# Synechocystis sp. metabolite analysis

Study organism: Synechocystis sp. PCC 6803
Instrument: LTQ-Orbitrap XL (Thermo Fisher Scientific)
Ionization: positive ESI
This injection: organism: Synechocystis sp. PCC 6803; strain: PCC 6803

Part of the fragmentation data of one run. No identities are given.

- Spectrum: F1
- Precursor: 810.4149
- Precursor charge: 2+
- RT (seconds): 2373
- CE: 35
mz | Relative intensity
1223.6193 | 34
1222.6176 | 98
1221.6130 | 154
1166.5989 | 54
1165.5955 | 167
1164.5912 | 257
1066.5259 | 63
1065.5229 | 111
994.4861 | 55
793.3934 | 38
788.4062 | 59
787.9049 | 71
737.8864 | 52
737.3843 | 187
736.8826 | 435
736.3820 | 541
727.8751 | 36
723.3880 | 40
722.8861 | 93
722.3846 | 116
681.3442 | 42
680.8421 | 139
680.3416 | 365
679.8398 | 480
666.8457 | 52
666.3435 | 139
665.8420 | 189
609.2806 | 999

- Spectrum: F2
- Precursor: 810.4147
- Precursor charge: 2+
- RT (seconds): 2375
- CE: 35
mz | Relative intensity
1222.6169 | 74
1221.6117 | 112
1166.6001 | 43
1165.5959 | 148
1164.5912 | 245
1066.5247 | 61
1065.5220 | 102
994.4877 | 57
793.8947 | 35
793.3932 | 53
792.8970 | 36
788.9063 | 44
788.4058 | 90
787.9049 | 129
737.3846 | 204
736.8827 | 557
736.3820 | 819
727.8744 | 41
723.3868 | 41
722.8862 | 104
722.3846 | 128
680.8420 | 130
680.3414 | 394
679.8397 | 559
666.8456 | 54
666.3431 | 133
665.8422 | 164
609.2806 | 999

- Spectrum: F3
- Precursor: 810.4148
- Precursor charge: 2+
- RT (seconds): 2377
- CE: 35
mz | Relative intensity
1223.6187 | 104
1222.6179 | 281
1221.6134 | 417
1166.5996 | 147
1165.5958 | 411
1164.5914 | 647
1136.5977 | 61
1066.5259 | 158
1065.5237 | 277
995.4888 | 72
994.4871 | 137
787.9052 | 75
737.8868 | 102
737.3845 | 315
736.8829 | 675
736.3824 | 847
727.8748 | 75
723.3881 | 83
722.8865 | 205
722.3849 | 256
681.3444 | 108
680.8422 | 320
680.3417 | 807
679.8401 | 999
666.8458 | 139
666.3440 | 348
665.8425 | 460
609.2808 | 796

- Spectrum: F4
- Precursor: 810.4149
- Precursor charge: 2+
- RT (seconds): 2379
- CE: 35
mz | Relative intensity
1223.6177 | 53
1222.6166 | 140
1221.6124 | 202
1166.5970 | 89
1165.5948 | 253
1164.5908 | 379
1066.5261 | 94
1065.5231 | 172
994.4849 | 78
810.4148 | 470
793.3936 | 79
788.4052 | 116
787.9048 | 156
737.8866 | 61
737.3845 | 281
736.8823 | 738
736.3818 | 999
727.8734 | 64
723.3873 | 67
722.8861 | 150
722.3842 | 192
681.3446 | 61
680.8417 | 219
680.3412 | 612
679.8396 | 779
666.8451 | 89
666.3432 | 217
665.8420 | 261

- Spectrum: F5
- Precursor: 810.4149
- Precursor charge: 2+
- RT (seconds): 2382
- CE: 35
mz | Relative intensity
1222.6152 | 55
1221.6127 | 75
1166.5984 | 33
1165.5956 | 112
1164.5909 | 182
1066.5244 | 43
1065.5221 | 79
994.4869 | 44
810.4148 | 999
793.3934 | 46
792.8986 | 24
788.9070 | 27
788.4066 | 72
787.9042 | 99
737.3842 | 153
736.8823 | 410
736.3818 | 598
727.8719 | 31
723.3892 | 31
722.8859 | 80
722.3839 | 95
680.8425 | 104
680.3413 | 291
679.8395 | 410
666.8458 | 36
666.3431 | 101
665.8422 | 125
308.1715 | 23

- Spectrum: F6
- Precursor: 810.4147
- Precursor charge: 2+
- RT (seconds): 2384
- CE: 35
mz | Relative intensity
1223.6179 | 53
1222.6168 | 136
1221.6123 | 183
1166.5978 | 78
1165.5950 | 237
1164.5905 | 365
1066.5251 | 92
1065.5223 | 155
994.4856 | 82
810.4148 | 328
793.3940 | 68
788.4052 | 111
787.9041 | 149
737.8865 | 57
737.3840 | 272
736.8821 | 708
736.3815 | 999
727.8732 | 56
723.3867 | 56
722.8857 | 147
722.3840 | 189
681.3449 | 52
680.8418 | 217
680.3410 | 587
679.8395 | 772
666.8448 | 86
666.3429 | 204
665.8419 | 265

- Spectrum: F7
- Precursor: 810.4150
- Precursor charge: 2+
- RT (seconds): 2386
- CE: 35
mz | Relative intensity
1222.6160 | 50
1221.6125 | 73
1166.5956 | 26
1165.5957 | 97
1164.5909 | 163
1066.5266 | 39
1065.5221 | 66
994.4878 | 36
810.4148 | 999
793.8914 | 25
793.3935 | 35
792.8959 | 23
788.9077 | 25
788.4058 | 57
787.9043 | 83
737.3843 | 127
736.8825 | 360
736.3817 | 539
727.8740 | 30
723.3877 | 28
722.8860 | 70
722.3841 | 87
680.8419 | 85
680.3414 | 272
679.8396 | 359
666.8442 | 30
666.3429 | 85
665.8419 | 113

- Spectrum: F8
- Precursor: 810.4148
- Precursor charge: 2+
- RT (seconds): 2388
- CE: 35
mz | Relative intensity
1223.6205 | 47
1222.6174 | 128
1221.6125 | 170
1166.5975 | 70
1165.5955 | 222
1164.5906 | 359
1066.5258 | 86
1065.5223 | 149
994.4854 | 77
810.4148 | 741
793.3931 | 67
788.4061 | 104
787.9045 | 147
737.8862 | 54
737.3842 | 254
736.8823 | 696
736.3818 | 999
727.8733 | 51
723.3876 | 53
722.8859 | 135
722.3840 | 162
681.3450 | 48
680.8418 | 199
680.3411 | 575
679.8396 | 724
666.8450 | 83
666.3431 | 188
665.8422 | 249

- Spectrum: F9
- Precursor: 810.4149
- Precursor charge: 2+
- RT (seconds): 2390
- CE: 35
mz | Relative intensity
1223.6160 | 49
1222.6168 | 133
1221.6125 | 175
1166.5984 | 79
1165.5950 | 236
1164.5907 | 361
1066.5249 | 89
1065.5217 | 152
994.4865 | 84
810.4148 | 422
793.3928 | 64
788.4059 | 118
787.9047 | 145
737.8857 | 54
737.3843 | 259
736.8821 | 704
736.3817 | 999
727.8730 | 55
723.3873 | 64
722.8860 | 147
722.3839 | 190
681.3442 | 60
680.8418 | 206
680.3411 | 594
679.8395 | 759
666.8451 | 87
666.3429 | 218
665.8419 | 259

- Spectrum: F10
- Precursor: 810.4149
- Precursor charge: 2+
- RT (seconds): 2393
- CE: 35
mz | Relative intensity
1223.6178 | 65
1222.6173 | 187
1221.6129 | 280
1166.5994 | 109
1165.5953 | 306
1164.5909 | 476
1066.5254 | 120
1065.5229 | 202
994.4868 | 103
810.4148 | 699
793.3939 | 73
788.4059 | 120
787.9049 | 138
737.8865 | 93
737.3840 | 358
736.8824 | 827
736.3819 | 999
727.8745 | 69
723.3883 | 73
722.8862 | 183
722.3840 | 227
681.3441 | 76
680.8417 | 266
680.3414 | 693
679.8397 | 893
666.8452 | 105
666.3433 | 261
665.8421 | 348

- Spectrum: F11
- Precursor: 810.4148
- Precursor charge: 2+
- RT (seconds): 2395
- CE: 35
mz | Relative intensity
1222.6167 | 74
1221.6119 | 103
1166.5955 | 43
1165.5948 | 139
1164.5907 | 232
1066.5243 | 52
1065.5227 | 102
994.4865 | 51
810.4148 | 999
793.3934 | 48
792.8978 | 28
788.9059 | 34
788.4059 | 78
787.9045 | 116
737.3843 | 182
736.8823 | 517
736.3817 | 716
727.8742 | 35
727.3782 | 31
723.3880 | 37
722.8856 | 99
722.3839 | 118
680.8418 | 126
680.3412 | 376
679.8395 | 512
666.8456 | 45
666.3431 | 131
665.8419 | 160

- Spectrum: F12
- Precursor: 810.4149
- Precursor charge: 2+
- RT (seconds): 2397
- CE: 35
mz | Relative intensity
1223.6177 | 128
1222.6168 | 343
1221.6123 | 514
1166.5989 | 156
1165.5948 | 445
1164.5905 | 701
1136.5980 | 65
1067.5292 | 55
1066.5255 | 174
1065.5228 | 307
995.4891 | 84
994.4864 | 147
810.4148 | 387
737.8861 | 88
737.3839 | 270
736.8824 | 607
736.3818 | 775
727.8747 | 76
723.3877 | 99
722.8860 | 211
722.3845 | 254
681.3438 | 110
680.8416 | 320
680.3412 | 800
679.8396 | 999
666.8452 | 160
666.3435 | 379
665.8421 | 503

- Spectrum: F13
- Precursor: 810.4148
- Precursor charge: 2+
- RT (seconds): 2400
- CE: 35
mz | Relative intensity
1223.6179 | 36
1222.6161 | 101
1221.6129 | 134
1166.5984 | 60
1165.5950 | 191
1164.5911 | 296
1066.5264 | 70
1065.5229 | 129
994.4868 | 68
810.4148 | 999
793.8951 | 39
793.3935 | 58
788.9077 | 38
788.4058 | 99
787.9048 | 139
737.3844 | 223
736.8825 | 623
736.3818 | 921
727.8744 | 47
723.3889 | 49
722.8864 | 122
722.3840 | 152
680.8418 | 168
680.3414 | 489
679.8397 | 653
666.8456 | 61
666.3430 | 164
665.8420 | 211

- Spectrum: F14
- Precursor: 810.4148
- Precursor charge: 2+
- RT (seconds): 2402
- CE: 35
mz | Relative intensity
1223.6178 | 84
1222.6172 | 227
1221.6127 | 339
1166.5983 | 121
1165.5952 | 350
1164.5908 | 557
1066.5256 | 137
1065.5228 | 238
995.4886 | 62
994.4868 | 119
810.4148 | 507
788.4060 | 103
787.9048 | 118
737.8861 | 123
737.3842 | 392
736.8824 | 829
736.3820 | 999
727.8736 | 77
723.3877 | 88
722.8860 | 192
722.3842 | 249
681.3441 | 93
680.8417 | 308
680.3414 | 803
679.8397 | 986
666.8452 | 111
666.3435 | 314
665.8421 | 410

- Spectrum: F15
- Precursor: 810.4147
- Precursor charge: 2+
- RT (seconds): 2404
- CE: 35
mz | Relative intensity
1222.6173 | 88
1221.6122 | 141
1166.5978 | 56
1165.5955 | 185
1164.5909 | 301
1066.5260 | 75
1065.5222 | 134
994.4852 | 66
810.4148 | 988
793.8934 | 45
793.3935 | 61
792.8967 | 46
788.9070 | 50
788.4059 | 112
787.9044 | 150
737.3844 | 230
736.8823 | 690
736.3818 | 999
727.8747 | 49
723.3871 | 50
722.8853 | 129
722.3837 | 170
680.8422 | 166
680.3414 | 502
679.8396 | 674
666.8448 | 62
666.3431 | 161
665.8420 | 207

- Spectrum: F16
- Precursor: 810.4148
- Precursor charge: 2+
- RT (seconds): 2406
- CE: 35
mz | Relative intensity
1223.6184 | 54
1222.6168 | 147
1221.6123 | 190
1166.5978 | 80
1165.5947 | 249
1164.5907 | 372
1066.5260 | 98
1065.5225 | 159
994.4874 | 78
810.4148 | 876
793.3934 | 63
788.4062 | 116
787.9041 | 150
737.8866 | 62
737.3842 | 283
736.8822 | 730
736.3818 | 999
727.8726 | 61
723.3873 | 65
722.8860 | 155
722.3837 | 189
681.3445 | 52
680.8417 | 215
680.3412 | 577
679.8396 | 785
666.8453 | 87
666.3433 | 218
665.8419 | 257

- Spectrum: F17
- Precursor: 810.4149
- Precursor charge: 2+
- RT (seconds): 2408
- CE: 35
mz | Relative intensity
1222.6168 | 104
1221.6118 | 144
1166.5981 | 60
1165.5952 | 198
1164.5909 | 325
1066.5248 | 76
1065.5226 | 132
994.4857 | 67
810.4148 | 818
793.3932 | 70
792.8962 | 44
788.9053 | 45
788.4052 | 112
787.9050 | 160
737.3843 | 259
736.8824 | 710
736.3818 | 999
727.8735 | 53
723.3860 | 57
722.8853 | 135
722.3841 | 155
680.8419 | 178
680.3413 | 521
679.8396 | 699
666.8452 | 66
666.3430 | 165
665.8420 | 228
456.2383 | 42

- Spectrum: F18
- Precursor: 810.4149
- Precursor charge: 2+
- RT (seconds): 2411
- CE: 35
mz | Relative intensity
1223.6180 | 106
1222.6171 | 284
1221.6123 | 433
1166.5990 | 146
1165.5948 | 421
1164.5905 | 641
1136.5973 | 57
1066.5253 | 164
1065.5228 | 274
995.4886 | 75
994.4864 | 133
810.4148 | 380
787.9050 | 65
737.8859 | 99
737.3839 | 309
736.8823 | 659
736.3818 | 800
727.8743 | 72
723.3875 | 90
722.8862 | 206
722.3845 | 248
681.3436 | 104
680.8415 | 320
680.3412 | 810
679.8396 | 999
666.8453 | 140
666.3434 | 361
665.8420 | 479

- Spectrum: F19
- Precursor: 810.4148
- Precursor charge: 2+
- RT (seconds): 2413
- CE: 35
mz | Relative intensity
1223.6169 | 81
1222.6160 | 231
1221.6113 | 337
1166.5973 | 123
1165.5940 | 367
1164.5898 | 554
1066.5242 | 139
1065.5217 | 231
995.4868 | 62
994.4850 | 114
788.9066 | 55
788.4055 | 103
787.9038 | 118
737.8853 | 118
737.3835 | 386
736.8816 | 833
736.3812 | 999
727.8730 | 84
723.3870 | 88
722.8854 | 200
722.3838 | 250
681.3435 | 92
680.8411 | 304
680.3407 | 794
679.8391 | 983
666.8448 | 121
666.3427 | 310
665.8415 | 413

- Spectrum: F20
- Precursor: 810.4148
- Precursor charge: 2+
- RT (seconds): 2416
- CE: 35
mz | Relative intensity
1222.6178 | 91
1221.6139 | 135
1166.5989 | 55
1165.5957 | 194
1164.5919 | 300
1066.5249 | 68
1065.5231 | 130
994.4878 | 67
793.8953 | 44
793.3940 | 75
792.8979 | 42
788.9070 | 44
788.4067 | 104
787.9052 | 149
737.3851 | 248
736.8829 | 669
736.3823 | 999
727.8738 | 53
723.3876 | 51
722.8867 | 130
722.3839 | 159
680.8425 | 181
680.3417 | 500
679.8401 | 665
666.8457 | 65
666.3439 | 158
665.8424 | 202
609.2806 | 488

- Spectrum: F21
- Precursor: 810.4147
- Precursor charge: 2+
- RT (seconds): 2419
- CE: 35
mz | Relative intensity
1223.6182 | 48
1222.6176 | 129
1221.6129 | 186
1166.5985 | 71
1165.5957 | 211
1164.5913 | 328
1066.5258 | 76
1065.5231 | 140
994.4869 | 71
793.3931 | 54
788.4058 | 82
787.9048 | 107
737.8865 | 60
737.3844 | 249
736.8825 | 581
736.3821 | 736
727.8735 | 43
723.3876 | 56
722.8862 | 120
722.3843 | 150
681.3441 | 49
680.8422 | 181
680.3415 | 474
679.8398 | 620
666.8456 | 71
666.3434 | 181
665.8422 | 240
609.2806 | 999

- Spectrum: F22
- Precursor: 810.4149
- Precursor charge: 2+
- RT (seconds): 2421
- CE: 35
mz | Relative intensity
1223.6217 | 48
1222.6188 | 126
1221.6138 | 172
1166.5996 | 78
1165.5962 | 221
1164.5918 | 354
1066.5269 | 93
1065.5239 | 146
994.4875 | 82
793.3945 | 72
792.8975 | 49
788.4066 | 112
787.9050 | 155
737.8876 | 51
737.3849 | 263
736.8831 | 712
736.3826 | 999
727.8751 | 56
723.3887 | 58
722.8870 | 145
722.3848 | 177
680.8429 | 193
680.3420 | 563
679.8403 | 752
666.8461 | 81
666.3438 | 197
665.8429 | 249
609.2806 | 412

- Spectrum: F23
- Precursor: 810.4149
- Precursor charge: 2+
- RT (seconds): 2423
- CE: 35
mz | Relative intensity
1223.6184 | 63
1222.6173 | 168
1221.6134 | 250
1166.5985 | 100
1165.5958 | 280
1164.5916 | 432
1066.5262 | 107
1065.5229 | 191
994.4866 | 89
793.3932 | 75
788.4067 | 107
787.9050 | 133
737.8865 | 87
737.3846 | 326
736.8826 | 779
736.3823 | 999
727.8737 | 68
723.3879 | 70
722.8864 | 167
722.3843 | 199
681.3450 | 69
680.8421 | 244
680.3416 | 639
679.8400 | 869
666.8454 | 88
666.3438 | 238
665.8422 | 320
609.2806 | 908

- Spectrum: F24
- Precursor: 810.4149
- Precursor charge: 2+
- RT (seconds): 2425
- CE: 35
mz | Relative intensity
1223.6201 | 40
1222.6167 | 110
1221.6130 | 151
1166.5980 | 72
1165.5956 | 216
1164.5914 | 330
1066.5261 | 76
1065.5234 | 137
994.4867 | 69
793.3923 | 67
788.9071 | 40
788.4063 | 110
787.9047 | 149
737.3846 | 242
736.8825 | 690
736.3821 | 972
727.8729 | 48
727.3773 | 43
723.3876 | 55
722.8862 | 130
722.3840 | 163
680.8417 | 186
680.3416 | 538
679.8398 | 690
666.8456 | 71
666.3433 | 165
665.8421 | 229
609.2806 | 999

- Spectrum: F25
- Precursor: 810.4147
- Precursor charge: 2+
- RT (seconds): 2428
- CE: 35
mz | Relative intensity
1223.6179 | 77
1222.6188 | 208
1221.6143 | 318
1166.6001 | 118
1165.5967 | 333
1164.5922 | 533
1066.5267 | 127
1065.5240 | 223
995.4893 | 62
994.4874 | 112
788.4066 | 109
787.9058 | 127
737.8866 | 105
737.3851 | 389
736.8832 | 823
736.3828 | 999
727.8748 | 71
723.3887 | 75
722.8870 | 193
722.3850 | 237
681.3450 | 88
680.8425 | 300
680.3422 | 746
679.8405 | 948
666.8463 | 108
666.3441 | 306
665.8428 | 400
609.2806 | 551

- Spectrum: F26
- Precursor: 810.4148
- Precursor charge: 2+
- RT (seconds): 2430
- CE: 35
mz | Relative intensity
1223.6185 | 27
1222.6179 | 71
1221.6130 | 99
1166.5986 | 43
1165.5955 | 128
1164.5914 | 202
1066.5247 | 51
1065.5228 | 87
994.4851 | 45
793.3918 | 42
788.9075 | 29
788.4062 | 62
787.9048 | 96
737.3846 | 145
736.8823 | 414
736.3820 | 580
727.8737 | 27
723.3875 | 34
722.8862 | 77
722.3842 | 102
681.3443 | 27
680.8421 | 117
680.3414 | 334
679.8397 | 424
666.8455 | 41
666.3436 | 117
665.8422 | 143
609.2806 | 999

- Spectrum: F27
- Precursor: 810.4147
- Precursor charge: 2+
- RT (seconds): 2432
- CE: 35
mz | Relative intensity
1223.6156 | 18
1222.6168 | 49
1221.6123 | 69
1166.5981 | 28
1165.5953 | 92
1164.5918 | 145
1066.5261 | 34
1065.5229 | 60
994.4859 | 33
793.3942 | 29
792.8970 | 18
788.4059 | 49
787.9043 | 64
737.3845 | 103
736.8824 | 287
736.3819 | 418
727.8737 | 22
727.3776 | 18
723.3879 | 23
722.8859 | 60
722.3844 | 73
680.8421 | 83
680.3414 | 222
679.8397 | 297
666.8451 | 31
666.3433 | 79
665.8421 | 100
609.2806 | 999

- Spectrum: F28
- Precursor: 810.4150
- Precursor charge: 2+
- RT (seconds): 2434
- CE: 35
mz | Relative intensity
1222.6174 | 55
1221.6118 | 80
1166.6007 | 33
1165.5956 | 115
1164.5916 | 191
1066.5251 | 45
1065.5226 | 77
994.4863 | 45
793.8936 | 26
793.3925 | 43
792.8974 | 30
788.9053 | 31
788.4058 | 69
787.9044 | 102
737.3845 | 164
736.8825 | 430
736.3818 | 630
727.8745 | 30
723.3867 | 31
722.8864 | 77
722.3840 | 103
680.8418 | 105
680.3414 | 307
679.8398 | 410
666.8447 | 34
666.3433 | 104
665.8423 | 121
609.2806 | 999

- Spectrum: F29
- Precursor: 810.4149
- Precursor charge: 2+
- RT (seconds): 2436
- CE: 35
mz | Relative intensity
1223.6173 | 41
1222.6188 | 108
1221.6127 | 155
1166.5979 | 64
1165.5962 | 202
1164.5917 | 336
1066.5260 | 77
1065.5231 | 139
994.4870 | 74
793.3932 | 76
792.8965 | 44
788.9084 | 43
788.4062 | 111
787.9047 | 169
737.3846 | 250
736.8828 | 664
736.3821 | 999
727.8729 | 51
723.3874 | 49
722.8859 | 129
722.3844 | 168
680.8423 | 189
680.3417 | 535
679.8399 | 724
666.8456 | 74
666.3436 | 185
665.8423 | 225
609.2806 | 972

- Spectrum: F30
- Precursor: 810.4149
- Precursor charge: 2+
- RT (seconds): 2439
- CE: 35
mz | Relative intensity
1222.6182 | 115
1221.6136 | 151
1166.5980 | 66
1165.5959 | 200
1164.5914 | 332
1066.5250 | 75
1065.5231 | 135
994.4863 | 71
793.8942 | 42
793.3935 | 68
792.8969 | 40
788.9095 | 44
788.4063 | 111
787.9053 | 149
737.3848 | 249
736.8828 | 695
736.3822 | 999
727.8727 | 51
723.3878 | 56
722.8862 | 131
722.3843 | 163
680.8422 | 192
680.3416 | 535
679.8399 | 698
666.8455 | 71
666.3434 | 175
665.8422 | 225
609.2806 | 930
